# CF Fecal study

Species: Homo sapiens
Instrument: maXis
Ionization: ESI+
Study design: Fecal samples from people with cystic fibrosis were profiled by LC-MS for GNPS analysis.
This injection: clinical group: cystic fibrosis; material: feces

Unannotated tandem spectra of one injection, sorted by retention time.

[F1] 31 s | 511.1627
+++, >50%	365.1039 511.1632
++, 15-50%	138.0551 204.0852
+, <15%	139.0588 144.0610 168.0650 186.0771 205.0862 263.0482 274.0900 347.0986 350.1365 366.1156 367.1412 435.1183 508.6586

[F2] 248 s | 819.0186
+++, >50%	419.0025 421.0009
++, 15-50%	221.0208 238.9850 420.0088 422.9949
+, <15%	223.0154 240.9817 242.9774 422.0028 423.9974 425.0013

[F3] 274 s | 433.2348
+++, >50%	433.2376
+, <15%	130.0871 144.1017 158.9595 201.1205 253.1417 256.1568

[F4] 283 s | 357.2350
+++, >50%	177.1109 340.2075
++, 15-50%	133.0851 155.0986 199.1236 221.1375 243.1508 340.7108
+, <15%	102.0682 146.0919 168.1104 200.1283 265.1664 287.1763 318.1920 341.2108 349.2163 351.1942

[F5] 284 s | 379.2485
+++, >50%	362.2227
++, 15-50%	133.0855 177.1120 199.1246 221.1373 243.1510 362.7244
+, <15%	102.0668 124.0799 155.0979 168.1058 265.1649 309.1912 318.1940 340.2106 353.2152 363.2245 370.7344

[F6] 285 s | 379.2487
+++, >50%	133.0857 177.1116 362.2224
++, 15-50%	155.0980 199.1246 221.1366 243.1506 362.7231
+, <15%	146.0918 239.1479 265.1628 309.1879 318.1960 340.2065 363.2245 370.7355 371.2290 373.2117

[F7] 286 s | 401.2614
+++, >50%	384.2356
++, 15-50%	133.0861 177.1118 199.1250 221.1383 243.1509 384.7361 392.7485
+, <15%	102.0667 155.0984 265.1642 287.1756 340.2088 353.2184 362.2209 385.2379 393.2473 395.2258

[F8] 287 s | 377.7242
+++, >50%	177.1117 362.2221
++, 15-50%	133.0854 155.0986 199.1237 221.1385 243.1496 362.7243 370.7336
+, <15%	102.0668 124.0789 178.1140 265.1621 309.1899 340.2108 353.2093 363.2211 371.2305

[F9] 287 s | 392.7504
+++, >50%	133.0854 177.1119 221.1366
++, 15-50%	102.0676 155.0974 199.1245 243.1504 265.1667 384.2341
+, <15%	146.0934 175.0930 178.1134 266.1651 287.1808 309.1884 353.2137 362.2180 384.7307

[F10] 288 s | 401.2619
+++, >50%	384.2356
++, 15-50%	133.0858 177.1118 199.1246 221.1379 243.1502 384.7365 392.7482
+, <15%	102.0668 124.0792 155.0984 265.1634 340.2098 353.2141 362.2231 385.2369 393.2473 393.7499

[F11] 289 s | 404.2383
+++, >50%	133.0856 177.1114 221.1374 384.7365
++, 15-50%	134.0884 155.0976 166.0901 188.1022 199.1259 210.1170 222.1439 243.1524 384.2336 385.2348 385.7370 393.2451 393.7512 395.2252

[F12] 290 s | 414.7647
+++, >50%	133.0857 177.1126 199.1239 221.1383
++, 15-50%	155.0989 243.1513 265.1650 406.2465 406.7457
+, <15%	102.0673 134.0892 146.0947 178.1149 287.1783 309.1883 353.2174 407.2562 414.7626

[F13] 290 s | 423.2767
+++, >50%	406.2503 414.7632
++, 15-50%	133.0862 177.1123 199.1251 221.1388 243.1515 265.1649 406.7509 415.2628
+, <15%	102.0676 155.0988 287.1770 309.1927 384.2373 407.2519 415.7632 417.2392

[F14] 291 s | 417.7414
+++, >50%	133.0854 177.1131
++, 15-50%	102.0659 155.0960 166.0891 199.1226 221.1386 222.1384 243.1497 406.7465 407.2487
+, <15%	134.0872 146.0939 188.1019 265.1690 266.1658 406.2634 415.7739

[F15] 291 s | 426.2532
+++, >50%	133.0862 177.1119 221.1382 406.2484 406.7506 415.2630
++, 15-50%	124.0792 155.0984 199.1251 210.1156 243.1506 265.1647 407.2512 407.7538 414.7627 415.7652 417.2392 417.7408

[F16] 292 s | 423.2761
+++, >50%	406.2487
++, 15-50%	133.0858 177.1119 199.1246 221.1377 243.1508 265.1631 406.7491 414.7607 415.2616
+, <15%	102.0672 124.0797 155.0981 309.1883 362.2203 384.2351 407.2499 415.7629

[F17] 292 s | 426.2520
+++, >50%	133.0850 177.1117 221.1379 406.2465 406.7490 407.2523
++, 15-50%	155.0967 178.1140 199.1237 210.1140 232.1278 243.1495 254.1395 265.1639 414.7614 415.2615 415.7623 417.2382

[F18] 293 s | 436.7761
+++, >50%	133.0850 177.1118 221.1371 243.1496 428.2602
++, 15-50%	102.0669 155.0982 199.1232 265.1640 428.7593
+, <15%	124.0812 131.0694 239.1487 309.1863 397.2447 406.2492 435.2531 436.7728

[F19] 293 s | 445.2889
+++, >50%	133.0858 428.2620 436.7752
++, 15-50%	177.1121 199.1241 221.1382 243.1508 428.7632 437.2751
+, <15%	102.0670 155.0982 265.1637 309.1909 406.2477 429.2633 437.7759 439.2518 445.2872

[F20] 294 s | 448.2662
+++, >50%	133.0856 177.1120 221.1382 428.2613 428.7630 436.7736 437.2765
++, 15-50%	102.0672 155.0979 199.1240 243.1491 265.1627 429.2641 429.7654 437.7752 439.2519 439.7520
+, <15%	232.1256

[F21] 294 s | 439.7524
+++, >50%	133.0854 177.1107 221.1372
++, 15-50%	102.0654 155.0977 199.1236 243.1499
+, <15%	124.0793 144.0764 168.1074 178.1121 265.1667 309.1893 310.1933 414.7615 428.2633 428.7606 429.2621

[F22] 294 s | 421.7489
+++, >50%	406.2483 414.7609
++, 15-50%	133.0853 177.1110 199.1239 221.1370 243.1508 265.1621 406.7477 415.2593
+, <15%	102.0677 124.0809 155.0974 287.1752 309.1884 384.2328 397.2391 407.2505

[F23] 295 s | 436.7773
+++, >50%	133.0857 177.1116 221.1375
++, 15-50%	155.0971 199.1244 243.1500 265.1626 428.2601 428.7613
+, <15%	102.0668 124.0796 168.1078 175.0942 287.1780 309.1877 353.2135 397.2446 436.7727

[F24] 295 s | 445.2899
+++, >50%	133.0854 428.2620 436.7747
++, 15-50%	177.1117 199.1247 221.1374 243.1507 265.1634 428.7637 437.2752
+, <15%	102.0672 155.0977 309.1899 384.2341 429.2628 437.7767 439.2503 445.2849

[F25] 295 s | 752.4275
+++, >50%	752.4273
++, 15-50%	145.0479
+, <15%	101.0243 133.0849 177.1133 189.0744 233.0996 717.3931 735.4072 736.4120

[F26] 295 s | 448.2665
+++, >50%	133.0858 177.1118 221.1378 428.2610 428.7624 436.7736 437.2753
++, 15-50%	102.0677 155.0982 188.1027 199.1239 243.1513 265.1635 429.2644 437.7766 439.2516 439.7519
+, <15%	429.7643

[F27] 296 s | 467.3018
+++, >50%	450.2758 458.7892 459.2900
++, 15-50%	133.0858 177.1122 221.1379 243.1503 450.7760
+, <15%	102.0672 124.0797 155.0984 199.1249 265.1636 428.2622 451.2791 459.7897 461.2636 467.3019

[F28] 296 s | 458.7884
+++, >50%	133.0850 177.1116 221.1378
++, 15-50%	155.0975 199.1245 243.1510 265.1646 450.2752
+, <15%	102.0657 124.0794 134.0865 266.1688 283.1723 287.1801 309.1938 397.2436 450.7734 458.7850

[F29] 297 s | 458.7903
+++, >50%	133.0857 177.1115 221.1375
++, 15-50%	102.0673 155.0979 199.1245 243.1489 265.1628 450.2718 450.7731 458.7862
+, <15%	124.0802 134.0885 178.1147 222.1384 309.1894 353.2174 451.2768

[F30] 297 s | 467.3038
+++, >50%	450.2759 458.7891
++, 15-50%	133.0858 177.1117 221.1379 243.1502 450.7762 459.2900 459.7899
+, <15%	102.0669 124.0798 155.0976 199.1243 265.1644 353.2177 451.2770 461.2654 467.3001

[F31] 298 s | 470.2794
+++, >50%	133.0855 177.1116 450.2741 450.7760 458.7877 459.2893
++, 15-50%	199.1236 221.1375 243.1498 265.1630 451.2767 459.7888 461.2646 467.3013 467.7997
+, <15%	102.0665 124.0800 155.0980

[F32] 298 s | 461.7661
+++, >50%	133.0862 177.1108 221.1366
++, 15-50%	124.0801 155.0972 199.1241 243.1512 450.2745 450.7776
+, <15%	102.0679 166.0883 222.1396 265.1651 309.1899 353.2188 397.2414 458.7824 459.2833

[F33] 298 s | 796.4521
+++, >50%	796.4534
++, 15-50%	145.0490
+, <15%	99.0431 133.0856 146.0512 175.0972 177.1143 189.0759 215.0849 233.1023 234.1036 277.1295 761.4175 779.4201 780.4247 781.4316

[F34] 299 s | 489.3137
+++, >50%	480.8012
++, 15-50%	133.0856 177.1112 221.1374 472.2868 472.7873 481.3018 489.3130
+, <15%	102.0670 124.0791 199.1251 243.1501 265.1642 295.6905 473.2911 481.8028 482.3015 483.2770

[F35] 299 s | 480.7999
+++, >50%	133.0852 177.1114 199.1235 221.1369
++, 15-50%	102.0658 155.0975 243.1486 265.1627 309.1904 472.2850 472.7838 473.2924 480.7960
+, <15%	131.0720 146.0911 178.1175 252.1627 479.2743

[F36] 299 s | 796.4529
+++, >50%	796.4539
++, 15-50%	145.0488
+, <15%	99.0444 117.0844 133.0865 177.1149 189.0747 233.0986 679.4226 761.4205 762.4068 779.4271 782.4305

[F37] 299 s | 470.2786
+++, >50%	133.0854 177.1110 221.1371 450.2744 450.7759 458.7874 459.2881
++, 15-50%	155.0974 199.1247 243.1495 265.1635 451.2766 459.7903 461.2669
+, <15%	102.0671 124.0798 460.2913 467.8019

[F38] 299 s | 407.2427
+++, >50%	145.0488 340.2062
++, 15-50%	133.0863 155.0960 177.1120 199.1237 221.1369 243.1507 340.7097 348.7194 349.2189 397.2439
+, <15%	146.0499 265.1618 295.6915 309.1951 353.2161 381.7108

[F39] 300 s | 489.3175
+++, >50%	133.0861 472.2885 480.8029 481.3041
++, 15-50%	177.1119 221.1378 472.7892 481.8038 489.3149
+, <15%	102.0674 124.0798 155.0977 199.1234 243.1507 265.1642 295.6901 473.2909 483.2773

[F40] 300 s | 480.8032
+++, >50%	133.0856 177.1113 199.1238 221.1371 472.2879
++, 15-50%	102.0668 155.0978 243.1494 265.1628 309.1892 472.7880 480.8011
+, <15%	124.0798 178.1137 353.2162 397.2420 450.2738 473.2917

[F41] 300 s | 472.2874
+++, >50%	133.0859 177.1113 461.2627
++, 15-50%	102.0675 144.0755 155.0983 166.0913 188.0999 199.1257 210.1152 221.1369 232.1282 243.1512 254.1426 265.1661 276.1559 461.7681 462.2665

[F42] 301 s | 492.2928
+++, >50%	480.8015 481.3030
++, 15-50%	133.0857 177.1118 221.1380 472.2867 472.7893 481.8037 483.2779 489.8141
+, <15%	102.0664 199.1247 243.1500 265.1639 473.2903 482.3033 483.7789 489.3131

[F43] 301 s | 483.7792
+++, >50%	133.0860 177.1112 221.1376
++, 15-50%	102.0664 155.0973 199.1249 243.1507 265.1624 309.1913 472.2843 472.7895 480.8003 481.3003
+, <15%	134.0895 219.1300 353.2140 473.2946 481.8038

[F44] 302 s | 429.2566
+++, >50%	145.0493
++, 15-50%	99.0440 102.0671 133.0857 177.1117 199.1253 221.1376 243.1505 265.1634 362.2224 362.7227 370.7343 411.7371
+, <15%	124.0801 155.0980 295.6894 309.1900 371.2360

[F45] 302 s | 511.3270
+++, >50%	502.8146 503.3162
++, 15-50%	133.0851 177.1118 494.3007 511.3272
+, <15%	102.0672 124.0800 199.1239 221.1375 243.1504 265.1632 295.6895 309.1878 494.8022 503.8170 504.3174 505.2899

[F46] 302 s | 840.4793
+++, >50%	840.4824
++, 15-50%	145.0491
+, <15%	99.0434 133.0841 177.1135 189.0759 233.1046 234.1059 277.1269 680.4173 805.4456 806.4504 823.4508 824.4517

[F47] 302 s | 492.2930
+++, >50%	133.0856 480.7998 481.3022
++, 15-50%	177.1110 221.1381 243.1503 265.1630 472.2872 472.7887 481.8036 483.2775 489.3141 489.8155
+, <15%	124.0791 199.1235 473.2899 482.3046 483.7809

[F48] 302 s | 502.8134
+++, >50%	133.0857 177.1119 199.1248 221.1378
++, 15-50%	155.0973 243.1496 265.1645 309.1904 494.2991 494.8017 502.8118
+, <15%	124.0801 178.1171 208.1390 230.1510 353.2168 472.2835 495.3047

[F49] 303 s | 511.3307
+++, >50%	133.0862 502.8164 503.3165 511.3280
++, 15-50%	102.0678 177.1118 221.1381 494.3011 494.8023 503.8170
+, <15%	124.0804 155.0974 199.1247 243.1509 265.1642 295.6903 495.3013 505.2916

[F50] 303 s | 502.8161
+++, >50%	133.0859 177.1118 221.1379
++, 15-50%	102.0667 155.0977 199.1243 243.1501 265.1628 309.1892 494.3008 494.8028 502.8136
+, <15%	124.0800 131.0690 134.0873 353.2169 397.2457 495.3038

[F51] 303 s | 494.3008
+++, >50%	133.0861 177.1104 483.2775
++, 15-50%	155.0966 166.0898 188.1014 199.1243 210.1161 221.1382 232.1293 243.1490 254.1410 276.1537 483.7780 484.2797 491.7929 492.2928 492.7933

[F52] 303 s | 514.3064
+++, >50%	133.0857 502.8148 503.3172
++, 15-50%	177.1116 221.1379 494.3003 494.8025 503.8171 505.2915 511.3268 511.8301
+, <15%	199.1240 243.1512 265.1642 495.3037 504.3169 505.7937 512.3307

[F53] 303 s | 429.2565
+++, >50%	145.0493 177.1110 362.2210
++, 15-50%	133.0839 155.0979 199.1248 221.1389 243.1494 265.1631 362.7227 370.7339 371.2390 411.7372 420.7451
+, <15%	99.0445 146.0510 317.7052 412.2363

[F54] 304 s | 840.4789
+++, >50%	145.0482 840.4829
++, 15-50%	133.0865
+, <15%	99.0434 189.0717 277.1252 321.1532 823.4446 824.4440 825.4465

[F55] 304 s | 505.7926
+++, >50%	133.0851 177.1116 221.1386
++, 15-50%	155.0979 199.1243 243.1509 265.1623 494.3001 494.8032 503.3104
+, <15%	124.0796 178.1169 353.2188 391.2860 397.2406 495.2990 502.8173 503.8141

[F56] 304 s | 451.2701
+++, >50%	145.0494
++, 15-50%	133.0854 177.1112 199.1231 221.1370 243.1508 384.2349 384.7365 392.7480 433.7512 442.7570
+, <15%	102.0668 124.0795 146.0524 265.1633 295.6894 393.2485 451.2682

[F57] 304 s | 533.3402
+++, >50%	524.8279 525.3294 533.3406
++, 15-50%	133.0853 177.1116 516.3140 525.8307
+, <15%	102.0668 124.0801 155.0987 199.1237 221.1380 243.1499 265.1634 516.8163 517.3158 526.3334 527.3057

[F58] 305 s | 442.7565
+++, >50%	133.0854 145.0490 177.1120 221.1368
++, 15-50%	102.0665 124.0806 155.0976 199.1254 243.1501 265.1633 277.1280 384.2335 436.7716
+, <15%	175.0945 252.1708 287.1815 293.1595 353.2183

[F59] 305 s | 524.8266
+++, >50%	133.0851 177.1106 221.1370 524.8272
++, 15-50%	102.0680 155.0974 199.1230 243.1490 265.1629 516.3109 516.8127
+, <15%	124.0811 287.1749 309.1894 317.7049 353.2149 397.2389 517.3168

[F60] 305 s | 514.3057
+++, >50%	133.0855 502.8140 503.3165
++, 15-50%	177.1119 221.1374 494.3006 494.8024 503.8175 504.3150 505.2910 511.3271 511.8287
+, <15%	102.0670 199.1242 243.1515 265.1646 495.3026 512.3300
